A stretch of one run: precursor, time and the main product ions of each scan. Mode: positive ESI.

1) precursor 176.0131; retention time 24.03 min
mz, Relative intensity
97.0080, 100
125.0026, 83
106.9922, 32
78.9975, 30
158.0027, 23
138.0340, 15
176.0132, 13
166.0289, 9
148.0182, 9
84.9601, 6
120.0236, 5
130.0080, 4
60.9870, 4
135.0665, 2
63.0028, 2
72.9377, 2
136.0745, 2
102.9706, 1
162.0066, 1
148.9771, 1
81.0010, 1
107.9505, 1

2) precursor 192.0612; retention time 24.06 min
mz, Relative intensity
128.0193, 100
100.0247, 42
105.0035, 36
86.9932, 30
68.9827, 21
146.0297, 18
82.0143, 14
118.0351, 12
151.0352, 9
110.0088, 8
123.9644, 5
123.0139, 5
68.9433, 5
166.9874, 4
72.9377, 4
64.9279, 3
90.9482, 3
68.9526, 3
169.0347, 3
109.9033, 3
148.9769, 3
151.0289, 2

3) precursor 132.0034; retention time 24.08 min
mz, Relative intensity
122.0193, 100
99.0036, 66
97.0079, 41
78.9976, 19
60.9871, 13
56.9654, 12
61.0113, 10
88.0047, 10
88.0235, 9
89.0024, 7
80.9932, 6
79.0185, 5
126.9982, 3
86.0969, 3
117.9596, 3
104.0089, 3
115.9642, 3
68.0501, 3
97.0289, 3
116.0022, 3
68.0080, 3
72.0449, 2

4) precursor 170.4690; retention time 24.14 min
mz, Relative intensity
97.0080, 100
148.0183, 41
120.0237, 27
78.9975, 22
88.9530, 21
130.0079, 21
113.9640, 9
60.9870, 8
72.9377, 8
67.9523, 6
72.0449, 6
106.9633, 6
131.9743, 4
90.9481, 4
60.9583, 3
115.9815, 3
89.0714, 3
55.0548, 2
130.9667, 2
84.9601, 2
137.0462, 2
71.9298, 2

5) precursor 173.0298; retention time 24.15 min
mz, Relative intensity
122.0194, 100
150.0141, 90
99.0036, 47
132.0036, 20
97.0080, 11
78.9976, 10
60.9871, 9
80.9932, 9
90.9036, 7
104.0089, 4
149.9403, 4
72.9377, 3
173.0300, 3
89.9402, 3
145.0351, 3
71.9299, 3
148.9769, 2
107.9506, 2
131.9742, 2
72.9303, 1
130.9663, 1
90.9407, 1

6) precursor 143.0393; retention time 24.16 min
mz, Relative intensity
120.0238, 100
97.0080, 75
78.9976, 33
60.9871, 26
101.0714, 12
138.0340, 11
102.0133, 8
60.9583, 7
125.0235, 4
97.0288, 4
143.0385, 3
72.9377, 3
55.0549, 2
77.0611, 2
116.1587, 2
69.8995, 2
64.9617, 2

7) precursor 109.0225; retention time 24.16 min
mz, Relative intensity
86.0069, 100
77.0016, 49
70.9424, 14
88.9528, 7
67.0548, 5
74.9981, 4
106.9632, 4
68.0501, 3
82.0657, 2
95.0121, 2
53.9398, 2
81.0704, 2
71.9408, 1

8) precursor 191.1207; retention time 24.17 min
mz, Relative intensity
105.9632, 100
140.0297, 88
116.9663, 82
113.9639, 62
167.9769, 59
168.0245, 50
80.9456, 43
72.9377, 43
139.9820, 42
150.0141, 24
149.9522, 23
131.9742, 23
148.9769, 18
167.9630, 17
90.9482, 16
138.0340, 15
122.0193, 13
130.9666, 12
98.9559, 11
55.9350, 10
141.9586, 10
71.9299, 9

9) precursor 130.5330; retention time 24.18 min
mz, Relative intensity
71.9298, 100
56.9654, 55
125.9609, 54
87.0158, 54
72.9376, 51
107.9507, 50
85.0073, 50
89.9403, 39
82.0530, 33
96.0210, 21
128.9510, 18
97.0079, 17
126.9721, 17
87.0045, 17
113.9639, 16
67.9355, 16
68.9527, 15
90.9481, 12
97.9916, 9
75.0265, 9
93.0370, 8
55.9351, 8

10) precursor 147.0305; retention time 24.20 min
mz, Relative intensity
124.0150, 100
97.0080, 22
78.9975, 11
142.0254, 11
60.9871, 10
147.0307, 6
122.0193, 5
64.9279, 4
123.9644, 4
99.0036, 3
120.0558, 2
55.0549, 1
61.0113, 1
56.0582, 1
106.0045, 1

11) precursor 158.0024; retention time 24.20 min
mz, Relative intensity
97.0080, 100
125.0026, 86
78.9975, 31
106.9922, 29
112.1122, 5
56.9654, 4
148.0182, 4
60.9870, 3
120.0238, 3
86.0969, 2
130.0079, 2
158.0025, 2
56.0501, 2
63.0027, 2
69.0704, 2
70.0657, 1

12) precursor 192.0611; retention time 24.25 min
mz, Relative intensity
128.0193, 100
100.0246, 47
105.0035, 33
86.9931, 27
146.0297, 20
68.9827, 19
118.0350, 15
82.0142, 12
110.0088, 10
123.9644, 7
123.0138, 6
151.0351, 6
72.9377, 5
169.0346, 5
90.9481, 4
109.9032, 2
117.9660, 2
68.9433, 2
127.9137, 2
169.0395, 2
148.9769, 2
166.0005, 2

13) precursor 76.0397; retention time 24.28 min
mz, Relative intensity
76.0399, 100
58.0294, 30
58.0658, 11
59.0372, 2
59.0498, 1

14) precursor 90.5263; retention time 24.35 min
mz, Relative intensity
56.9654, 100
79.0183, 12
70.0133, 5
89.0105, 3
88.0237, 3

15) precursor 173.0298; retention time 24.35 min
mz, Relative intensity
122.0193, 100
150.0140, 90
99.0036, 50
132.0035, 20
97.0079, 15
78.9975, 9
90.9036, 9
60.9871, 7
80.9931, 7
149.9403, 5
104.0088, 4
131.9741, 4
72.9376, 4
173.0299, 3
145.0349, 2
89.9403, 2
131.9296, 2
71.9298, 2
107.9506, 2
148.9768, 2
125.9611, 2
72.9303, 2

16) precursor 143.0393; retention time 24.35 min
mz, Relative intensity
120.0237, 100
97.0080, 79
78.9975, 34
60.9871, 19
101.0713, 13
102.0132, 9
60.9583, 7
97.0287, 5
138.0340, 4
125.0233, 4
102.0221, 3
72.9376, 3
95.9095, 2
69.0341, 2
125.8853, 2
91.9965, 2
87.0619, 2
62.8847, 2
55.0185, 2
79.0184, 2

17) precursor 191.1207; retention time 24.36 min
mz, Relative intensity
105.9632, 100
116.9663, 71
140.0296, 58
167.9769, 50
80.9455, 42
139.9820, 38
168.0245, 35
113.9638, 26
149.9525, 24
72.9377, 17
167.9630, 17
169.0345, 15
55.9351, 13
131.9743, 13
122.0194, 13
98.9559, 12
150.0141, 12
138.0341, 10
148.9770, 10
71.9299, 8
167.0555, 8
90.9038, 8

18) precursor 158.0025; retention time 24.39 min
mz, Relative intensity
97.0079, 100
125.0026, 82
78.9975, 32
106.9921, 28
60.9870, 6
112.1122, 4
63.0027, 3
56.9654, 3
158.0026, 3
70.0656, 2
120.0236, 2
148.0182, 2
111.9686, 2
56.0501, 2
86.0969, 1
69.0705, 1
112.0758, 1
70.9424, 1
67.0548, 1
130.0079, 1

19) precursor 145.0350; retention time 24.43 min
mz, Relative intensity
122.0194, 100
60.9871, 28
78.9975, 20
97.0080, 17
104.0089, 5
99.0036, 3
121.9663, 3
75.0266, 2
80.9932, 2
62.9297, 2
145.0351, 2
93.0370, 2

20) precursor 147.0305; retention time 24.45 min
mz, Relative intensity
124.0150, 100
97.0079, 22
78.9975, 12
142.0253, 11
60.9871, 8
122.0193, 6
64.9278, 5
147.0307, 4
99.0036, 4
123.9644, 4
120.0556, 2
55.0549, 2
56.0583, 2
91.0545, 2
99.0637, 2
83.0688, 1
80.9932, 1
65.0061, 1
106.0044, 1

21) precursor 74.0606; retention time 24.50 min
mz, Relative intensity
74.0606, 100
56.0501, 33
57.0341, 4
57.0704, 1

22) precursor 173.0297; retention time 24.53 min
mz, Relative intensity
122.0193, 100
150.0141, 88
99.0036, 50
132.0035, 20
97.0079, 14
90.9036, 13
60.9870, 7
78.9975, 7
149.9402, 7
80.9931, 6
131.9742, 5
104.0089, 5
72.9377, 4
131.9298, 3
71.9299, 2
173.0300, 2
89.9403, 2
149.9802, 2
107.9505, 2
149.9848, 2
148.9770, 2
145.0352, 1

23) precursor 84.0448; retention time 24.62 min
mz, Relative intensity
84.0449, 100
56.0501, 22
57.0535, 1

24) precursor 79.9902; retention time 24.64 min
mz, Relative intensity
62.9906, 100
63.0002, 79
54.5688, 34
52.2366, 32
66.8117, 31
65.3906, 30
51.6295, 30
53.8644, 29
55.6841, 29
71.6128, 28
53.3777, 28
55.4476, 25

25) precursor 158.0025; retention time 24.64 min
mz, Relative intensity
97.0080, 100
125.0026, 79
78.9976, 28
106.9922, 26
60.9870, 4
111.9686, 4
56.9654, 3
112.1123, 3
70.9424, 3
54.9475, 2
129.9787, 2
63.0028, 2
69.0704, 2
148.0184, 2
70.0657, 2
158.0027, 2
130.0080, 1
56.0501, 1
74.0243, 1
120.0238, 1

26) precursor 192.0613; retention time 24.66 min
mz, Relative intensity
128.0194, 100
100.0247, 43
105.0035, 33
86.9932, 31
68.9827, 20
146.0297, 16
82.0142, 13
169.0345, 11
118.0351, 10
110.0090, 10
123.9644, 7
64.9279, 4
123.0141, 4
90.9481, 4
72.9376, 4
169.0395, 4
151.0289, 3
68.9432, 3
151.0352, 3
56.9654, 3
169.0293, 3
151.0240, 3

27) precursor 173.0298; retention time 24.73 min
mz, Relative intensity
122.0194, 100
150.0142, 86
99.0036, 46
132.0036, 18
90.9036, 17
97.0080, 16
149.9403, 9
78.9976, 8
60.9871, 6
80.9932, 6
72.9377, 5
104.0089, 4
131.9742, 4
131.9298, 3
149.9844, 2
71.9299, 2
148.9771, 2
108.9141, 2
55.9350, 2
173.0300, 2
90.9481, 2
56.9655, 1

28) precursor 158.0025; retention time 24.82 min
mz, Relative intensity
97.0080, 100
125.0026, 78
78.9976, 28
106.9922, 26
111.9687, 7
60.9871, 4
56.9654, 4
54.9476, 4
70.9424, 3
129.9789, 2
70.0657, 2
158.0028, 2
112.1123, 2
63.0027, 2
120.0238, 1
67.0548, 1
84.9602, 1
69.0704, 1
86.0968, 1
88.9527, 1
148.0185, 1

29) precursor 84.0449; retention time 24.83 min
mz, Relative intensity
84.0449, 100
56.0501, 21
57.0535, 1

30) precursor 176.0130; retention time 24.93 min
mz, Relative intensity
97.0080, 100
125.0026, 96
106.9922, 36
78.9975, 35
158.0028, 21
176.0133, 13
60.9870, 4
148.0182, 4
138.0341, 3
81.0010, 3
122.0193, 3
120.0238, 2
84.9602, 2
166.0290, 2
63.0027, 2
96.0812, 1
152.9975, 1
56.9654, 1

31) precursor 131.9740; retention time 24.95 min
mz, Relative intensity
122.0194, 100
99.0036, 72
97.0080, 43
78.9976, 18
60.9871, 13
61.0113, 11
80.9933, 6
72.9377, 4
56.9654, 4
90.9036, 3
104.0092, 3
86.0605, 2
105.0449, 2
104.0858, 2
72.0451, 2
86.0969, 2
93.0007, 2
118.0032, 2
118.9502, 2
99.0425, 1
57.9583, 1

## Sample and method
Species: Arabidopsis thaliana
MS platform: Q Exactive
Study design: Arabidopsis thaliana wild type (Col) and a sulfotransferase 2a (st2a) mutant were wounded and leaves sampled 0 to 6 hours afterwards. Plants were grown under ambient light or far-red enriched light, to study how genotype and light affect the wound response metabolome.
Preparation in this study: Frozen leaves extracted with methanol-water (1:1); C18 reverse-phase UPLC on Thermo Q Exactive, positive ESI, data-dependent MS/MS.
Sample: time: 3 h after wounding; extract: methanol-water (1:1); treatment: wounding; material: leaves; setting: ambient light; method: C18 reverse phase, positive ESI, Q Exactive; genotype: wild type (Col)
Dataset: Athaliana WT mutant 0-6h positive mode
Repository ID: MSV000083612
